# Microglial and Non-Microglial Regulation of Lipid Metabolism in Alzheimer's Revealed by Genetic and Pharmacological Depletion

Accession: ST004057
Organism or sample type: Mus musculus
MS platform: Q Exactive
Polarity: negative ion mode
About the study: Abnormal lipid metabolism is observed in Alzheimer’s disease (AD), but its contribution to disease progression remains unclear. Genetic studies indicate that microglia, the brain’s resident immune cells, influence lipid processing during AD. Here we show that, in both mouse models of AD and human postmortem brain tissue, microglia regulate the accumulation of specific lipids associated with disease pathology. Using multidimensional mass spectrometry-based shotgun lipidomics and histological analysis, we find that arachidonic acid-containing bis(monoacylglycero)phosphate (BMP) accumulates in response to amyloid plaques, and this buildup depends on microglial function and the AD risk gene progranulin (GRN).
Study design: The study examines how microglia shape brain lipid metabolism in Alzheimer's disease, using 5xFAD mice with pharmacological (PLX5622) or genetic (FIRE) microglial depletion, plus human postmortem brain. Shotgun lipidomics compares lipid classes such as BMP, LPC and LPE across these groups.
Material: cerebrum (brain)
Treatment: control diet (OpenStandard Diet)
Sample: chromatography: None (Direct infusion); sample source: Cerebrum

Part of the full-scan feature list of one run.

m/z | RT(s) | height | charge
890.928 | 162 | 3.3e4 | -
976.420 | 162 | 3.2e4 | -
739.000 | 162 | 3.2e4 | -
585.362 | 162 | 3.2e4 | -
655.440 | 162 | 3.1e4 | -
971.939 | 162 | 3.1e4 | -
840.527 | 162 | 3.0e4 | 1
893.426 | 162 | 3.0e4 | -
574.954 | 162 | 2.9e4 | -
850.927 | 162 | 2.9e4 | -
716.520 | 162 | 2.9e4 | -
992.415 | 162 | 2.9e4 | -
744.552 | 162 | 2.8e4 | -
749.530 | 162 | 2.8e4 | -
681.471 | 162 | 2.8e4 | -
840.562 | 162 | 2.8e4 | -
722.511 | 162 | 2.8e4 | -
771.391 | 162 | 2.7e4 | -
587.304 | 162 | 2.7e4 | -
770.950 | 162 | 2.7e4 | -
664.346 | 162 | 2.7e4 | -
867.928 | 162 | 2.7e4 | -
724.943 | 162 | 2.7e4 | -
844.559 | 162 | 2.7e4 | 1
643.552 | 162 | 2.7e4 | -
735.977 | 162 | 2.7e4 | -
770.525 | 162 | 2.7e4 | -
768.954 | 162 | 2.6e4 | -
817.576 | 162 | 2.6e4 | -
586.494 | 162 | 2.6e4 | -
821.514 | 162 | 2.6e4 | -
754.572 | 162 | 2.6e4 | -
806.543 | 162 | 2.6e4 | -
860.589 | 162 | 2.6e4 | -
918.944 | 162 | 2.5e4 | -
830.531 | 162 | 2.5e4 | -
760.985 | 162 | 2.5e4 | -
800.541 | 162 | 2.4e4 | -
581.431 | 162 | 2.4e4 | -
942.418 | 162 | 2.4e4 | -
626.443 | 162 | 2.4e4 | -
641.946 | 162 | 2.4e4 | -
553.184 | 162 | 2.4e4 | -
557.331 | 162 | 2.3e4 | -
827.454 | 162 | 2.3e4 | -
933.920 | 162 | 2.3e4 | -
802.956 | 162 | 2.3e4 | -
551.954 | 162 | 2.3e4 | -
588.677 | 162 | 2.2e4 | -
860.635 | 162 | 2.2e4 | -
630.958 | 162 | 2.2e4 | -
650.941 | 162 | 2.2e4 | -
886.604 | 162 | 2.2e4 | -
593.284 | 162 | 2.2e4 | -
749.407 | 162 | 2.2e4 | -
779.560 | 162 | 2.1e4 | -
613.393 | 162 | 2.1e4 | -
724.985 | 162 | 2.1e4 | 2
569.403 | 162 | 2.1e4 | -
772.483 | 162 | 2.1e4 | -
861.545 | 162 | 2.1e4 | -
844.943 | 162 | 2.1e4 | -
815.562 | 162 | 2.0e4 | -
740.939 | 162 | 2.0e4 | -
832.605 | 162 | 2.0e4 | -
726.499 | 162 | 2.0e4 | -
950.919 | 162 | 2.0e4 | -
608.735 | 162 | 2.0e4 | -
649.277 | 162 | 2.0e4 | -
661.544 | 162 | 2.0e4 | -
747.476 | 162 | 1.9e4 | 2
791.928 | 162 | 1.9e4 | -
600.704 | 162 | 1.9e4 | -
809.550 | 162 | 1.9e4 | -
853.843 | 162 | 1.9e4 | -
773.490 | 162 | 1.9e4 | -
787.851 | 162 | 1.9e4 | -
834.948 | 162 | 1.8e4 | -
678.401 | 162 | 1.8e4 | -
871.946 | 162 | 1.8e4 | -
842.948 | 162 | 1.8e4 | -
659.383 | 162 | 1.8e4 | -
759.433 | 162 | 1.8e4 | -
720.400 | 162 | 1.7e4 | -
842.587 | 162 | 1.7e4 | -
820.560 | 162 | 1.7e4 | -
668.961 | 162 | 1.7e4 | -
957.785 | 162 | 1.6e4 | -
954.838 | 162 | 1.6e4 | -
752.846 | 162 | 1.6e4 | -
689.386 | 162 | 1.6e4 | -
673.551 | 162 | 1.6e4 | -
580.646 | 162 | 1.6e4 | -
668.444 | 162 | 1.6e4 | -
727.506 | 162 | 1.5e4 | -
841.498 | 162 | 1.5e4 | -
796.510 | 162 | 1.5e4 | -
940.924 | 162 | 1.5e4 | -
806.527 | 162 | 1.5e4 | -
686.855 | 162 | 1.5e4 | -
840.952 | 162 | 1.5e4 | -
796.986 | 162 | 1.5e4 | -
575.465 | 162 | 1.4e4 | -
680.361 | 162 | 1.4e4 | -
782.494 | 162 | 1.4e4 | -
826.557 | 163 | 1.0e4 | -
736.390 | 165 | 1.2e4 | -
688.390 | 165 | 1.1e4 | -
581.512 | 165 | 9.6e3 | -
567.443 | 165 | 7.2e3 | -
627.450 | 165 | 1.5e4 | -
802.512 | 165 | 1.0e4 | -
743.540 | 165 | 1.0e4 | -
586.365 | 165 | 9.1e3 | -
602.426 | 165 | 8.4e3 | -
892.945 | 166 | 8.6e3 | -
907.925 | 167 | 8.0e3 | -
778.557 | 169 | 3.8e4 | -
812.539 | 169 | 2.2e4 | -
792.543 | 169 | 2.2e4 | -
788.523 | 169 | 2.1e4 | -
797.530 | 169 | 2.1e4 | -
738.503 | 169 | 2.0e4 | 1
891.639 | 169 | 1.9e4 | -
765.565 | 169 | 1.8e4 | -
633.323 | 169 | 1.8e4 | -
727.545 | 169 | 1.8e4 | -
586.494 | 169 | 1.6e4 | -
852.573 | 169 | 1.6e4 | -
641.424 | 169 | 1.5e4 | -
730.545 | 169 | 1.4e4 | -
823.578 | 169 | 1.3e4 | -
856.508 | 169 | 1.3e4 | -
772.985 | 169 | 1.3e4 | -
862.650 | 169 | 1.3e4 | -
678.463 | 169 | 1.2e4 | -
774.526 | 169 | 1.2e4 | -
653.306 | 169 | 1.2e4 | -
815.561 | 169 | 1.1e4 | -
686.855 | 169 | 1.1e4 | -
825.452 | 169 | 1.0e4 | -
667.321 | 169 | 1.0e4 | -
618.764 | 169 | 9.6e3 | -
585.471 | 169 | 8.6e3 | -
595.231 | 169 | 1.5e4 | -
943.424 | 169 | 1.4e4 | -
685.487 | 169 | 1.3e4 | -
822.525 | 169 | 1.3e4 | -
602.251 | 169 | 1.2e4 | -
596.709 | 169 | 9.7e3 | -
774.960 | 169 | 5.1e3 | -
733.290 | 170 | 9.1e3 | -
892.484 | 171 | 1.5e4 | -
944.802 | 171 | 1.4e4 | -
838.538 | 171 | 1.3e4 | -
770.503 | 171 | 1.2e4 | -
854.588 | 171 | 1.1e4 | -
792.951 | 171 | 1.0e4 | -
909.869 | 171 | 8.5e3 | -
943.927 | 171 | 8.1e3 | -
602.426 | 171 | 8.1e3 | -
922.918 | 171 | 8.0e3 | -
820.947 | 172 | 7.6e3 | -
575.954 | 173 | 6.8e3 | -
702.962 | 174 | 5.9e3 | -
942.418 | 175 | 1.9e4 | -
744.950 | 175 | 1.6e4 | -
747.477 | 175 | 1.6e4 | -
943.800 | 175 | 1.6e4 | -
893.426 | 175 | 1.4e4 | -
805.470 | 175 | 1.2e4 | -
723.977 | 175 | 1.1e4 | -
601.258 | 175 | 9.1e3 | -
796.985 | 175 | 8.1e3 | -
812.537 | 176 | 2.0e4 | -
658.938 | 177 | 2.4e4 | -
832.604 | 177 | 2.2e4 | -
558.953 | 177 | 2.1e4 | -
728.375 | 177 | 2.1e4 | -
720.400 | 177 | 1.8e4 | -
867.928 | 177 | 1.6e4 | -
834.946 | 177 | 1.5e4 | -
747.978 | 177 | 1.5e4 | -
888.478 | 177 | 1.4e4 | -
575.465 | 177 | 1.4e4 | -
581.512 | 177 | 1.3e4 | -
818.529 | 177 | 1.2e4 | -
890.949 | 177 | 1.2e4 | -
625.292 | 177 | 1.2e4 | -
874.929 | 177 | 9.6e3 | -
838.539 | 177 | 8.3e3 | -
602.426 | 177 | 7.9e3 | -
943.424 | 177 | 1.0e4 | -
772.483 | 178 | 1.6e4 | 2
830.589 | 178 | 1.4e4 | -
836.575 | 178 | 1.4e4 | -
846.525 | 178 | 1.1e4 | -
788.972 | 178 | 4.9e4 | -
832.546 | 178 | 4.8e4 | 1
763.508 | 178 | 4.7e4 | -
